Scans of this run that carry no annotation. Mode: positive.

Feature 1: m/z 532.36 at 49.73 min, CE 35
375.24, 61
431.25, 531
432.21, 133
487.21, 1000
488.23, 271

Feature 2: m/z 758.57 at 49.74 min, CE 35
600.42, 1000
601.54, 207

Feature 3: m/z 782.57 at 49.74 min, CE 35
502.44, 107
520.35, 72
576.50, 42
598.52, 121
599.55, 59
721.94, 455
722.55, 1000
723.57, 465
763.93, 49

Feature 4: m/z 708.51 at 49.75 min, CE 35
607.37, 142
663.39, 1000

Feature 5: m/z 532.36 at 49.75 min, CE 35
376.23, 56
431.21, 158
432.21, 547
487.49, 262
488.21, 1000

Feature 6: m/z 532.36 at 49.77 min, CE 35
375.23, 54
431.15, 506
432.20, 141
487.24, 1000
488.22, 229

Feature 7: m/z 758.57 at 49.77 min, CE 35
599.65, 215
600.52, 1000
601.57, 277

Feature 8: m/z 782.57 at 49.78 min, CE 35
502.46, 102
520.39, 93
597.86, 54
598.57, 141
599.53, 68
721.75, 215
722.54, 1000
723.44, 271
764.55, 50

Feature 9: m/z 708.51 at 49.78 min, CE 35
607.33, 136
663.30, 1000

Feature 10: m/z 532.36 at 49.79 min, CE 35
376.25, 74
431.22, 242
432.23, 681
487.75, 591
488.35, 1000

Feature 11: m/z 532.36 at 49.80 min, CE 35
375.29, 61
431.18, 576
432.22, 150
487.19, 1000
488.18, 258

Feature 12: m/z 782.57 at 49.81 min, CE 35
502.55, 72
520.27, 86
597.63, 41
598.60, 158
599.60, 62
701.26, 43
721.84, 320
722.47, 1000
723.55, 308
764.48, 55

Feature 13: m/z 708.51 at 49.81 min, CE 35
607.35, 140
663.37, 1000

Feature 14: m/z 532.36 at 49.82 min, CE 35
375.41, 48
376.24, 51
431.34, 206
432.24, 487
487.38, 216
488.27, 1000

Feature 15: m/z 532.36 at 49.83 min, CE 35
375.27, 68
431.24, 546
432.27, 141
487.18, 1000
488.31, 285

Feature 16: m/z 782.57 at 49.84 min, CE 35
502.42, 127
520.64, 44
597.50, 44
598.57, 142
599.66, 53
721.80, 65
722.40, 1000
723.55, 313
764.68, 56

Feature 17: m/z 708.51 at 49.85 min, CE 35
607.36, 141
663.35, 1000

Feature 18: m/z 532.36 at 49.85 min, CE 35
376.24, 45
431.36, 161
432.24, 408
488.17, 1000

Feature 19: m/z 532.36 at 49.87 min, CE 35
375.24, 67
431.20, 548
432.21, 146
487.25, 1000
488.21, 243

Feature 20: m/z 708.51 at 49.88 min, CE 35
607.34, 135
663.35, 1000

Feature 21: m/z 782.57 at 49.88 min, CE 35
502.51, 103
520.24, 51
598.55, 191
721.56, 118
722.48, 1000
723.46, 381
764.56, 59

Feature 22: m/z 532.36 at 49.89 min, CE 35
376.28, 63
431.20, 174
432.32, 563
487.42, 218
488.24, 1000

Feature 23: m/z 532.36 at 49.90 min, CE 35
375.24, 81
431.20, 596
432.24, 135
487.23, 1000
488.26, 228

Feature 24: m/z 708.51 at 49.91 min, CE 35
607.32, 140
663.33, 1000

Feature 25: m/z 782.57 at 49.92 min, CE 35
502.37, 94
520.53, 94
597.84, 55
598.51, 173
599.63, 92
721.31, 127
722.40, 1000
723.42, 379
763.55, 48
764.56, 117

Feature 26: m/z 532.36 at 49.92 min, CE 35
376.34, 60
431.40, 209
432.27, 469
487.49, 231
488.24, 1000

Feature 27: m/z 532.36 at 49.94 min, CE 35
375.20, 57
431.20, 525
432.29, 125
487.21, 1000
488.18, 271

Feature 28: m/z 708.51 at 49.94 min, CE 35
607.35, 149
663.37, 1000

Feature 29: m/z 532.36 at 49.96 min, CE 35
375.26, 54
376.34, 76
431.20, 268
432.22, 741
487.71, 717
488.34, 1000

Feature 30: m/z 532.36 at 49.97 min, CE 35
375.27, 66
431.26, 567
432.25, 130
487.23, 1000
488.20, 214

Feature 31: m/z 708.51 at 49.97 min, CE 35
607.41, 133
663.37, 1000

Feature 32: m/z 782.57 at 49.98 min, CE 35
502.54, 85
520.35, 53
598.33, 130
599.45, 66
722.33, 1000
723.46, 364

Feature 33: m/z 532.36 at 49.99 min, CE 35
376.24, 54
431.40, 191
432.26, 485
487.41, 185
488.27, 1000

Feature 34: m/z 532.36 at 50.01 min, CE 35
375.23, 66
431.17, 545
432.26, 159
487.24, 1000
488.20, 240

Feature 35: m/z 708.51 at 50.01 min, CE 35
607.36, 140
663.34, 1000

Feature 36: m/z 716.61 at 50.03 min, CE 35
575.56, 472
635.56, 44
653.43, 1000

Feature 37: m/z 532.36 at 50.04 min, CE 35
375.29, 65
431.20, 576
432.27, 145
487.20, 1000
488.27, 261

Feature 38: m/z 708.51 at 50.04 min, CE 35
607.36, 145
663.41, 1000

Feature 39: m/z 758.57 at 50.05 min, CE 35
477.38, 67
599.92, 330
600.59, 1000
601.52, 275
695.41, 42
712.01, 45

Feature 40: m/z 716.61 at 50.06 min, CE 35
575.49, 520
635.60, 54
653.49, 1000

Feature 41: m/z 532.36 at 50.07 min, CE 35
375.28, 74
431.20, 540
432.23, 131
487.25, 1000
488.30, 273

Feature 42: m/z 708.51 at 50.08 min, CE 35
607.30, 142
663.35, 1000

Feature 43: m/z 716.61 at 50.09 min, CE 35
575.53, 525
635.50, 48
653.48, 1000

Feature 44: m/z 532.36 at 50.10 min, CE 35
375.25, 78
431.24, 515
432.32, 142
487.22, 1000
488.30, 248

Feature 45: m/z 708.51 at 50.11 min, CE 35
607.38, 143
663.35, 1000

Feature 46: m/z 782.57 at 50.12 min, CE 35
502.49, 60
520.53, 49
598.11, 71
598.81, 74
722.38, 1000
723.52, 289

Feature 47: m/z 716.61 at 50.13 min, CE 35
575.55, 471
635.63, 41
653.49, 1000

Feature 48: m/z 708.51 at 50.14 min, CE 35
607.40, 117
663.38, 1000
664.37, 176

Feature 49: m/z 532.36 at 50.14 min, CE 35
375.36, 74
431.15, 571
487.18, 1000

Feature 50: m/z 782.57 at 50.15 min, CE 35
502.35, 119
520.37, 77
584.74, 86
585.69, 42
598.50, 195
599.49, 129
659.18, 49
703.65, 65
719.38, 83
721.83, 174
722.45, 1000
723.40, 460

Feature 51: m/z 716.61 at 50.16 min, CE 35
575.50, 396
635.57, 53
653.47, 1000

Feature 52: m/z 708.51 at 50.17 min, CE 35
607.34, 126
663.36, 1000
664.38, 242

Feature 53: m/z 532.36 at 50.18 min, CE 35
375.23, 75
431.19, 588
487.25, 1000

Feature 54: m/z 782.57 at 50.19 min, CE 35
502.44, 98
520.60, 40
597.56, 58
598.55, 170
599.51, 49
700.49, 42
721.51, 120
722.42, 1000
723.54, 313

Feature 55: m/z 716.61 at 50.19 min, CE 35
575.57, 324
635.57, 52
653.43, 1000

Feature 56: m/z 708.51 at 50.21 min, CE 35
607.35, 113
663.40, 1000
664.39, 253

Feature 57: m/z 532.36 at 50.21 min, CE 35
375.28, 73
431.23, 524
487.24, 1000

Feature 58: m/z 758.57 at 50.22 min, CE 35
599.61, 169
600.54, 1000
601.55, 186

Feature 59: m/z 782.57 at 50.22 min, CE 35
502.33, 74
520.37, 48
598.40, 165
599.63, 63
721.14, 65
722.44, 1000
723.44, 298

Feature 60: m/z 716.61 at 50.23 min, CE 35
575.49, 362
635.60, 47
652.92, 86
653.53, 1000

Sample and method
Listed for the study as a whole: Medicago truncatula, blank sample
Instrument: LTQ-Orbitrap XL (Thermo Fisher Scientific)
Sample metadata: cultivar: Jemalong A17; organism: Medicago truncatula; tissue: shoot
Title: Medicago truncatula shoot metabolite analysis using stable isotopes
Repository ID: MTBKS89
